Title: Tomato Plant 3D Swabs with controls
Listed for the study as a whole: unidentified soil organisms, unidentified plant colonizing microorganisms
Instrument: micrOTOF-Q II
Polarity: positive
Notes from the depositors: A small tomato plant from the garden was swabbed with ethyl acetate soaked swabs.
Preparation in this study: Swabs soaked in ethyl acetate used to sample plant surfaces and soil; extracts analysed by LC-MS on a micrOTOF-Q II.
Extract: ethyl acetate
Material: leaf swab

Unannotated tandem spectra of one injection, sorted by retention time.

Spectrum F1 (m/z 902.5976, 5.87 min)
mz,intensity
286.2391,56
296.2295,62
314.2419,72
342.2411,60
349.2064,100
388.2500,90
406.2646,61
670.5732,54
842.7601,97
843.7578,65
845.7186,53
900.1667,61
900.4954,65
900.7976,92

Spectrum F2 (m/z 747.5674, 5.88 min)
mz,intensity
221.1551,12
402.3028,22
409.2673,13
459.4193,13
523.4266,22
633.5644,15
634.5633,22
635.5773,67
636.5966,15
744.6804,28
744.9975,34
745.3392,32
745.6905,100
746.0105,31

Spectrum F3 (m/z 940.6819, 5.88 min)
mz,intensity
150.1606,62
282.2102,39
284.2207,43
374.2366,59
526.3875,33
544.4084,50
629.5413,50
656.5492,100
768.6997,92
769.7048,61
828.7389,48
829.7289,40
880.8518,84
881.8513,34

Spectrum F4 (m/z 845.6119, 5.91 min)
mz,intensity
279.0544,66
297.0613,40
449.1583,26
561.2744,54
562.2784,17
673.3809,80
674.3896,29
730.4422,22
733.3972,48
734.4017,24
785.4958,100
786.5025,40
842.5480,37
843.5355,33

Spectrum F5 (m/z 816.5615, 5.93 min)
mz,intensity
150.1077,41
277.0737,28
305.0658,39
323.0732,51
532.2217,28
644.3343,63
647.2974,27
704.3478,28
754.4306,31
756.4426,100
757.4478,31
759.4089,63
813.4702,33
814.4532,70

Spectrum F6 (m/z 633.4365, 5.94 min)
mz,intensity
333.1276,13
409.1360,26
411.1505,24
449.1932,9
465.1889,10
467.2160,9
497.3153,10
521.2470,68
522.2530,22
523.2615,100
524.2659,27
577.2823,12
579.3207,14
631.3785,43

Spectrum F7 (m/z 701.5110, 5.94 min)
mz,intensity
359.1865,16
361.1937,100
362.1945,23
417.1751,14
445.1924,14
459.2565,17
589.3042,19
594.3281,18
630.3389,11
635.3676,20
645.3724,12
698.4099,30
698.9010,20
699.4020,26

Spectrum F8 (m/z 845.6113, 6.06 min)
mz,intensity
215.0501,21
251.0633,20
261.0471,29
279.0559,100
297.0667,67
449.1608,17
561.2740,20
562.2828,23
673.3792,32
733.3947,18
734.3977,33
785.4874,52
786.4949,34
843.5114,16

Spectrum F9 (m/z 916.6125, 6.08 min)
mz,intensity
281.1104,50
285.0841,45
314.1368,50
321.0963,45
360.1342,73
378.1447,94
570.2330,49
624.3477,60
796.4722,92
855.4896,61
856.4926,100
857.5003,51
913.5658,88
914.5073,54

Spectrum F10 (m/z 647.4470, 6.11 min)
mz,intensity
213.1659,5
286.2648,6
304.2877,4
322.3025,4
423.3780,20
424.3820,6
425.3909,5
479.4581,9
535.5472,100
536.5540,25
537.5625,16
589.6865,7
591.6328,11
645.7402,8

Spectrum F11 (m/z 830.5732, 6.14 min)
mz,intensity
270.2628,19
277.2267,27
288.2834,40
295.2439,21
334.3035,53
486.4849,33
598.6580,32
658.7045,52
659.7077,22
710.8270,26
768.8685,22
770.8755,100
771.8768,36
828.9084,52

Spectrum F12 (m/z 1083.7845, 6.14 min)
mz,intensity
150.1887,4
313.3127,71
314.3196,13
485.4733,3
553.6192,100
554.6299,23
555.6221,10
556.6207,4
783.1826,3
918.0221,3

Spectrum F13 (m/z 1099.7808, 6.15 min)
mz,intensity
263.3178,14
313.3140,69
314.3201,12
315.3148,12
347.2717,7
553.6219,100
554.6223,20
555.6266,15
569.6182,18
641.9733,7
661.3411,7
930.0059,6
942.0350,8
1098.2805,14

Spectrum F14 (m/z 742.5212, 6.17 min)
mz,intensity
212.2084,70
251.2001,27
269.2167,32
308.2786,40
401.3996,25
460.4587,72
572.6293,100
575.5964,25
630.6624,35
632.6794,45
633.6884,26
684.8043,86
685.8008,38
687.7627,39

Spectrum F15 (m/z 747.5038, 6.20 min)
mz,intensity
205.1660,27
233.1714,28
251.1892,81
269.2053,69
403.3669,25
515.5301,29
572.6088,32
575.5739,52
576.5785,26
684.7809,31
687.7437,100
688.7493,42
744.8235,87
745.8289,72

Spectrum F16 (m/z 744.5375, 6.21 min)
mz,intensity
251.1901,73
269.2052,48
308.2697,44
460.4408,59
572.6111,100
573.6139,35
575.5693,59
630.6376,27
632.6592,56
633.6678,38
684.7796,87
685.7833,62
687.7424,89
742.8090,61

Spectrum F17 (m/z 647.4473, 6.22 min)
mz,intensity
211.1452,31
333.2971,15
363.3182,38
423.3596,41
474.4705,23
475.4870,62
476.4889,21
535.5300,100
536.5299,36
537.5392,18
587.6541,61
588.6571,26
589.6675,19
645.7219,58

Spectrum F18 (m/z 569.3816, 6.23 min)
mz,intensity
159.0197,9
227.0365,15
277.3166,9
311.3135,9
312.3006,9
313.3012,100
314.3090,50
327.3199,73
328.3240,17
329.3074,15
401.3334,18
566.6062,13
567.6310,30

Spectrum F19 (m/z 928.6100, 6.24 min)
mz,intensity
280.2735,38
321.3073,30
326.2996,52
344.3205,31
349.3078,27
372.3226,37
390.3428,58
696.7156,28
808.8845,32
817.8127,29
847.9615,28
868.9241,74
869.9491,100
870.9561,52

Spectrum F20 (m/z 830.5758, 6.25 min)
mz,intensity
150.1864,87
259.1944,30
260.2661,34
277.2164,99
295.2326,100
486.4876,52
504.4540,29
546.5080,31
598.6386,30
658.6777,39
768.8323,35
769.8304,31
770.8546,51
828.8855,94

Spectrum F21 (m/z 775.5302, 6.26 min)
mz,intensity
150.1891,100
295.3050,18
335.3423,53
403.4044,22
404.4100,21
435.4511,25
645.6508,33
663.6631,70
664.6606,28
683.7059,18
712.8000,20
719.7791,18
771.8701,37
773.8642,73

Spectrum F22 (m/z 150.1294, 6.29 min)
mz,intensity
134.1428,15
135.1513,100
136.1542,9

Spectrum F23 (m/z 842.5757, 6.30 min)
mz,intensity
254.2428,34
279.1852,40
282.2480,48
300.2660,59
346.2887,100
498.4561,45
558.5010,37
610.6219,51
670.6645,56
671.6772,36
722.7849,36
782.8278,84
783.8442,56
784.8551,40

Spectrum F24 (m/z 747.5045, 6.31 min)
mz,intensity
150.1811,12
205.1589,17
233.1653,11
251.1833,100
252.1850,22
269.1979,16
463.3957,11
573.5883,8
575.5643,11
633.6447,8
687.7217,19
688.7402,20
744.7978,23
745.8061,22

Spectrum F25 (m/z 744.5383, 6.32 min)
mz,intensity
205.1589,27
233.1634,45
251.1803,100
269.2016,18
319.3004,17
403.3789,21
485.4540,20
520.4716,16
572.5926,22
575.5550,20
682.7408,21
684.7672,26
687.7271,38
742.7951,33

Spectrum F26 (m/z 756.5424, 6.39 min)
mz,intensity
256.1784,27
274.1911,24
320.2055,71
360.2038,24
472.3444,68
473.3511,23
584.4915,100
585.4989,35
644.5245,55
645.5275,26
696.6360,91
697.6406,48
753.5959,27
754.5969,32

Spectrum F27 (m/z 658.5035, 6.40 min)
mz,intensity
225.1152,68
377.2617,18
434.3224,21
437.2856,14
489.4040,52
544.4557,35
545.4516,11
546.4691,42
547.4707,14
549.4344,100
550.4332,15
601.5479,60
602.5582,12
656.5950,69

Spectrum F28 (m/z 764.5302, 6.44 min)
mz,intensity
164.1726,6
505.4029,6
535.4352,6
629.9196,9
648.5707,12
649.5698,8
651.5303,8
702.6126,12
759.7104,22
760.7036,90
761.6978,100
762.0192,9
762.6890,37

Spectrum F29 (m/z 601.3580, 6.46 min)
mz,intensity
276.8120,56
298.1117,36
312.0638,42
317.0656,41
329.0622,77
330.0567,41
433.0165,74
537.2045,100
599.2496,41

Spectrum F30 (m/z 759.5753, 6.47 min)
mz,intensity
150.0759,32
423.0470,23
472.0965,20
535.1309,53
536.1333,20
584.1858,19
644.1953,16
645.1870,12
647.2194,100
648.2302,33
696.2748,13
756.2708,95
756.7631,35
757.2806,73

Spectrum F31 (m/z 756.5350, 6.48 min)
mz,intensity
150.0745,17
320.0377,17
423.0492,26
472.1040,27
535.1379,64
584.1863,23
644.1906,22
645.1927,14
647.2251,100
648.2338,21
696.2734,25
697.2836,12
753.2025,74
754.2023,52

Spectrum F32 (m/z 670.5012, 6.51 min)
mz,intensity
316.0072,5
334.0146,11
428.0904,9
446.0960,43
447.0982,19
558.1808,100
559.1857,35
560.1856,8
601.1439,5

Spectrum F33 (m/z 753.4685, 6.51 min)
mz,intensity
150.0740,43
274.0510,34
292.0524,22
320.0388,33
360.0210,35
401.0854,100
413.1443,24
472.0954,25
488.0291,32
644.1898,28
647.2246,22
696.2803,36
749.2962,29
751.3121,38

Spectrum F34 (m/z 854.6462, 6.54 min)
mz,intensity
212.0452,11
293.0840,13
406.0057,16
407.0009,13
513.1655,18
518.0876,36
630.1830,82
631.1703,40
643.2229,11
742.2611,100
743.2621,43
744.2632,12
851.2702,26
851.8154,13

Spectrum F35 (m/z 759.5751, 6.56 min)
mz,intensity
150.1029,6
405.1175,8
423.1234,13
424.1229,7
517.2192,12
535.2269,54
536.2262,12
647.3345,100
648.3389,35
649.3414,6
756.3954,61
756.8995,72
757.4105,41
757.8991,8

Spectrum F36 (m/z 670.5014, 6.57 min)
mz,intensity
316.0597,5
333.0945,4
334.0713,6
335.0697,3
358.2316,7
389.1634,5
428.1621,4
446.1710,50
447.1768,13
558.2727,100
559.2780,25
560.2762,7
601.2550,6
647.6586,3

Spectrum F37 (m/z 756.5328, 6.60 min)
mz,intensity
150.1021,33
320.0879,22
383.1399,14
401.1570,16
438.2216,28
515.2908,15
535.2374,36
645.3290,52
646.3380,15
647.3347,100
648.3438,18
670.7983,15
753.3467,73
754.3381,41

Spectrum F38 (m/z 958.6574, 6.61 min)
mz,intensity
285.0605,43
303.0705,69
331.0580,39
342.1098,38
349.0640,91
388.1085,64
406.1165,46
614.2573,47
726.3574,67
727.3590,48
786.3654,49
898.4685,100
899.4695,82
901.4421,45

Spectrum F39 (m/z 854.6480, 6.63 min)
mz,intensity
391.2136,35
401.1505,24
406.0838,29
483.5041,26
500.1687,43
513.2518,32
515.2458,30
518.1721,59
519.1717,25
571.2612,38
630.2812,100
631.2663,36
742.3856,83
743.3878,40

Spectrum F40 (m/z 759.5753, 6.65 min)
mz,intensity
423.3376,14
431.3943,14
432.3835,9
515.5538,19
517.4804,9
535.5027,48
536.5109,15
645.6627,10
647.6661,100
648.6702,53
649.6690,15
756.7923,15
757.2849,18
757.8279,68

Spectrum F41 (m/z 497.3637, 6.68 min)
mz,intensity
150.1833,40
159.0166,56
329.2855,100
494.5476,28
495.5667,48

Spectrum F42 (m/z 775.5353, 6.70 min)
mz,intensity
150.1804,31
151.1882,21
267.1906,22
335.3249,21
351.3268,27
551.4645,32
605.5933,22
663.6319,100
664.6390,44
665.6497,44
717.7645,32
772.8182,22
773.3245,26
773.8322,30

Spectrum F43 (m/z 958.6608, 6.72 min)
mz,intensity
285.2073,42
296.2640,36
303.2251,49
314.2877,48
331.2335,73
342.2843,41
349.2461,100
360.3049,35
367.2685,51
615.6255,37
726.7377,55
896.9247,32
898.9446,62
956.9843,36

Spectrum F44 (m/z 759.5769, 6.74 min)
mz,intensity
311.1796,4
405.3301,6
423.3382,16
424.3452,5
497.4474,3
517.4874,9
535.5029,41
536.5047,16
537.5025,5
647.6630,100
648.6664,39
649.6693,10
650.6695,4
757.8243,10

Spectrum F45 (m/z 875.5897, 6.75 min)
mz,intensity
259.1847,62
287.1896,35
305.2080,73
323.2192,98
588.5468,34
591.5148,27
700.7087,44
703.6708,59
812.8740,53
813.8772,37
815.8400,83
816.8367,32
872.9181,100
873.9187,89

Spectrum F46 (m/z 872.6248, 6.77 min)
mz,intensity
259.1859,62
277.2009,34
305.2048,74
323.2228,75
362.2844,29
531.4686,32
643.6310,44
700.7037,58
703.6753,32
812.8699,72
813.8776,28
815.8333,100
816.8436,23
870.8967,27

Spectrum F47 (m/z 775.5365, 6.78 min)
mz,intensity
150.1758,46
219.1393,18
265.1660,15
267.1857,23
285.1958,19
549.5242,18
551.4693,28
605.6072,20
663.6216,100
664.6268,21
665.6553,28
717.7622,22
718.7803,21
773.8306,58

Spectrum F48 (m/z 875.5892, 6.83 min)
mz,intensity
259.1855,42
277.1985,48
287.1872,39
305.2059,51
323.2218,100
531.4681,34
643.6368,33
700.7060,33
755.7936,28
812.8748,33
815.8347,89
816.8414,33
872.9140,94
873.9188,79

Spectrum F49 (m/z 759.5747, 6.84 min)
mz,intensity
405.3118,7
419.3658,7
423.3416,18
424.3544,8
517.4821,9
535.4966,58
536.5070,25
537.5004,6
647.6658,100
648.6596,78
649.6799,9
735.7181,6
756.8196,6
757.8213,10

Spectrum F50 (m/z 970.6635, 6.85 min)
mz,intensity
280.2695,35
298.2808,29
308.2695,63
326.2831,47
354.2842,57
372.3060,40
400.3090,41
418.3246,73
419.3271,37
514.4152,30
626.5737,45
738.7377,38
910.9423,100
911.9525,51

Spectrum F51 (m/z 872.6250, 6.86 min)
mz,intensity
259.1852,45
277.2013,36
305.2052,82
323.2204,100
362.2766,38
588.5469,53
643.6264,36
700.7083,58
703.6677,39
812.8698,92
813.8750,36
815.8351,67
816.8345,32
870.8999,54

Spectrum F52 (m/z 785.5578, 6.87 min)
mz,intensity
150.1772,4
279.1846,4
672.6580,3
677.6406,4
782.8445,3
783.8010,100

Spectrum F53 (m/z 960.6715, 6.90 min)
mz,intensity
212.2052,8
349.2553,12
418.3456,9
549.5020,10
647.7298,11
876.2024,12
887.8662,14
902.9110,13
956.0158,13
957.0076,20
957.9929,37
958.3352,10
958.6307,15
958.9917,100

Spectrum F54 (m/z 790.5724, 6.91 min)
mz,intensity
279.1827,52
297.1963,29
505.4441,46
565.4824,26
617.6072,60
618.6108,27
677.6443,100
678.6606,36
729.7696,86
730.7724,44
731.7825,20
786.8436,34
787.8502,46
788.8445,25

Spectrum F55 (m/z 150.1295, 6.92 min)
mz,intensity
134.1417,14
135.1494,100
136.1538,15

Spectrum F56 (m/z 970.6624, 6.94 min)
mz,intensity
281.2596,39
326.2854,36
336.2737,31
354.2799,27
372.3061,42
382.2990,27
400.3134,38
418.3248,55
626.5724,50
627.5888,28
738.7340,75
798.7726,34
910.9382,100
911.9526,59

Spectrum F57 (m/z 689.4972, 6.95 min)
mz,intensity
150.1797,7
355.2464,8
403.3788,13
449.3970,9
465.3952,26
467.4129,23
577.5599,54
578.5694,21
579.5759,100
580.5839,15
633.6478,7
667.3517,7
668.0172,12
687.7432,14

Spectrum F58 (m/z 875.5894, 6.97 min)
mz,intensity
212.1847,21
221.1567,21
245.1634,21
259.1870,48
277.2019,38
287.1906,34
305.2039,86
323.2187,100
703.6705,25
812.8775,25
813.8677,19
815.8300,51
872.9136,70
873.9308,44

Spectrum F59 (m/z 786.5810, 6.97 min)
mz,intensity
279.1802,55
297.1948,45
393.2787,17
505.4451,46
562.5165,18
617.6067,57
674.6843,31
677.6513,44
729.7694,100
730.7721,26
783.7986,58
784.1300,65
784.4702,64
784.8138,44

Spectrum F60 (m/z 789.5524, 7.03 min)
mz,intensity
279.1777,72
297.1963,30
393.2750,17
505.4386,42
506.4415,15
617.6015,75
618.6031,31
674.6801,17
677.6418,33
678.6495,14
729.7648,100
730.7690,38
786.8406,53
787.8433,26

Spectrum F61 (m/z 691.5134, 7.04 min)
mz,intensity
353.2445,8
403.3811,6
411.3398,6
465.3966,17
466.3961,5
467.4128,13
577.5629,52
578.5632,22
579.5772,62
580.5779,13
667.3374,7
667.6750,8
668.0239,7
689.7253,100

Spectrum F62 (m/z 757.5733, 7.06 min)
mz,intensity
401.3651,20
423.3380,21
431.3934,31
473.4468,18
516.5539,21
535.4918,33
645.6680,27
647.6569,100
648.6660,27
689.7218,22
691.7335,30
712.6184,37
713.6183,37
755.8452,20

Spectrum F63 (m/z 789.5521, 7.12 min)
mz,intensity
205.1532,12
233.1583,24
261.1653,18
279.1804,100
280.1813,14
297.1956,42
505.4400,19
617.6063,26
618.6066,11
677.6414,19
678.6586,11
729.7686,44
730.7697,19
786.8437,13

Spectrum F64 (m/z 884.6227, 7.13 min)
mz,intensity
300.2625,24
302.2791,30
328.2614,23
346.2757,30
374.2829,50
488.3890,30
600.5497,67
601.5562,24
629.6068,24
712.7089,74
713.7161,47
824.8752,100
825.8824,47
826.8812,24

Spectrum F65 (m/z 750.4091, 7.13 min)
mz,intensity
653.5270,4
654.5411,3
693.5762,27
694.5848,10
695.5748,13
709.6157,100
710.6199,40
711.6144,44
712.6183,18
713.6244,3

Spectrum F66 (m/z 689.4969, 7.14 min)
mz,intensity
150.1742,12
345.3227,20
353.2201,13
403.3803,40
465.4028,44
577.5570,100
578.5677,44
579.5717,19
667.3521,14
667.6853,14
668.0126,19
668.9935,29
686.7771,13
687.7438,24

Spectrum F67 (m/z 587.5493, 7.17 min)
mz,intensity
233.1980,44
529.5845,81
584.7604,42
585.6447,100

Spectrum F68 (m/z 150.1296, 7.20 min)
mz,intensity
134.0677,15
135.0763,100
136.0799,13

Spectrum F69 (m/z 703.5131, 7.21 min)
mz,intensity
349.0473,3
361.1524,4
367.0660,7
461.1437,4
479.1558,33
480.1593,12
591.2600,100
592.2637,34
593.2632,9
647.3044,3
701.4036,6

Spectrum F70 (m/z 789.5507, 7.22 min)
mz,intensity
205.0481,21
233.0356,36
251.0411,20
279.0282,100
280.0278,19
297.0364,87
361.1597,20
505.1669,19
617.2775,29
677.2823,23
678.2905,27
729.3802,44
730.3846,24
786.4322,18

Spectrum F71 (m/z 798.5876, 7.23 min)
mz,intensity
150.0952,43
357.8212,8
444.1020,26
445.0961,12
462.1170,33
463.1109,8
487.1879,11
500.1563,10
556.2087,8
574.2151,70
575.2115,29
686.3124,100
687.3206,51
688.3165,16

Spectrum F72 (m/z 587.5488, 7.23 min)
mz,intensity
233.0647,35
584.4246,13
585.3228,100

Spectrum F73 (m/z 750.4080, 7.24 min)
mz,intensity
331.0805,5
391.1780,4
489.0795,5
617.3420,7
693.2057,25
694.1957,9
695.2025,12
696.2078,9
709.2258,100
710.2340,43
711.2331,40
712.2249,19
746.8464,4
747.4176,8

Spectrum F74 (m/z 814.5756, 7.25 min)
mz,intensity
136.0840,13
150.0965,100
471.2278,13
473.3058,17
531.3052,14
651.4210,20
678.4592,21
679.2631,11
679.4691,13
745.4218,23
747.4374,17
811.4575,48
812.4655,28

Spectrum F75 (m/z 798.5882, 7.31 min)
mz,intensity
150.0972,14
388.0612,9
444.1115,10
462.1196,29
463.1163,13
487.1938,10
514.2144,9
556.2205,12
574.2189,85
575.2183,22
630.2614,14
686.3174,100
687.3235,56
795.4327,9

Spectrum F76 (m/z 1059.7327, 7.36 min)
mz,intensity
303.0610,42
331.0516,49
359.0435,34
377.0468,100
395.0565,36
537.2832,43
538.2916,71
539.2839,79
540.2892,58
541.2867,30
999.5031,42
1000.5103,40
1056.5557,53
1057.5398,66

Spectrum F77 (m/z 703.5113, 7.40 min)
mz,intensity
190.0936,19
245.0761,12
286.0971,27
304.1111,30
305.1053,17
322.1144,26
350.0974,19
361.1703,16
462.2096,22
479.1779,24
546.3447,10
591.2887,100
592.2927,46
701.4221,13

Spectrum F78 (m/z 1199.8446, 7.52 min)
mz,intensity
537.0305,100
538.0330,30
539.0296,10
684.9736,49
685.9716,21
686.9781,5

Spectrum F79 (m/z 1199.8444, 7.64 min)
mz,intensity
150.1023,8
376.1512,6
537.3010,100
538.3005,22
539.3044,17
685.3218,30
686.3332,6
1196.6351,5

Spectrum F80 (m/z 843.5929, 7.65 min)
mz,intensity
150.1060,10
212.0894,12
663.3220,11
687.1134,15
705.4383,9
773.4843,14
784.4386,15
821.7782,14
839.4911,23
840.0538,12
840.4850,23
840.7750,41
841.4742,100
841.7640,67

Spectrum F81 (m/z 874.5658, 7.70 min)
mz,intensity
158.9895,5
175.0929,3
212.1576,100
213.1569,16
437.3635,3
445.3345,3
563.5210,4
870.7885,3
871.8141,10
872.2465,4
872.7905,9

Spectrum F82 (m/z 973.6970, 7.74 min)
mz,intensity
305.1599,59
447.2199,27
616.4344,32
689.5267,34
691.5469,31
749.5830,32
801.6768,47
802.6890,31
859.7542,25
861.7092,49
913.8180,65
914.8415,46
970.8829,63
971.8847,100

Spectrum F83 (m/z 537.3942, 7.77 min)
mz,intensity
536.6029,5
537.3932,100

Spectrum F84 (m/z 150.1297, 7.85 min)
mz,intensity
134.1212,13
135.1295,100
136.1338,12

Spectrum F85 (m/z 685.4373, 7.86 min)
mz,intensity
150.1599,16
319.2540,17
345.2993,100
346.2881,22
403.3153,24
474.0677,22
551.5021,20
583.5175,24
623.3520,22
683.5486,26

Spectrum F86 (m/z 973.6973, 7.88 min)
mz,intensity
259.1452,40
305.1637,48
351.1754,87
689.5575,90
690.5787,54
801.6962,100
802.6994,52
859.7538,37
861.7151,41
913.8422,97
914.8475,59
969.8847,40
970.9110,84
971.9138,97

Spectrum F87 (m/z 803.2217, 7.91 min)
mz,intensity
136.1356,38
212.1581,43
226.9897,100
419.3222,60
575.8583,44
699.6397,29
722.7786,38
733.7448,77
743.6129,36
799.5944,41
799.7676,52
800.7505,36
801.1842,57

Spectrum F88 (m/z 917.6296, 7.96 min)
mz,intensity
287.2001,22
305.2212,23
333.2197,33
351.2350,41
577.5013,20
633.5904,30
745.7634,61
746.7614,40
805.8052,37
857.9308,100
858.9294,66
859.9427,39
915.0164,29
916.0146,31

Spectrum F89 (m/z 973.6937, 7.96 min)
mz,intensity
289.2179,25
305.2245,32
333.2201,32
351.2381,74
577.5026,31
689.6823,51
690.6880,28
801.8392,67
861.8749,63
914.0043,100
915.0058,57
970.0897,22
971.0802,54
972.0938,83

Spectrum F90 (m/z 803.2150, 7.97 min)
mz,intensity
569.5665,57
799.1338,59
799.8932,100
800.9254,87

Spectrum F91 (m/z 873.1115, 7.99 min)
mz,intensity
212.1948,100
213.2032,32
227.0346,22
379.3460,20
593.4854,27
735.8069,16
868.9736,17
869.9518,44
870.9872,36
871.3733,19
871.5874,15
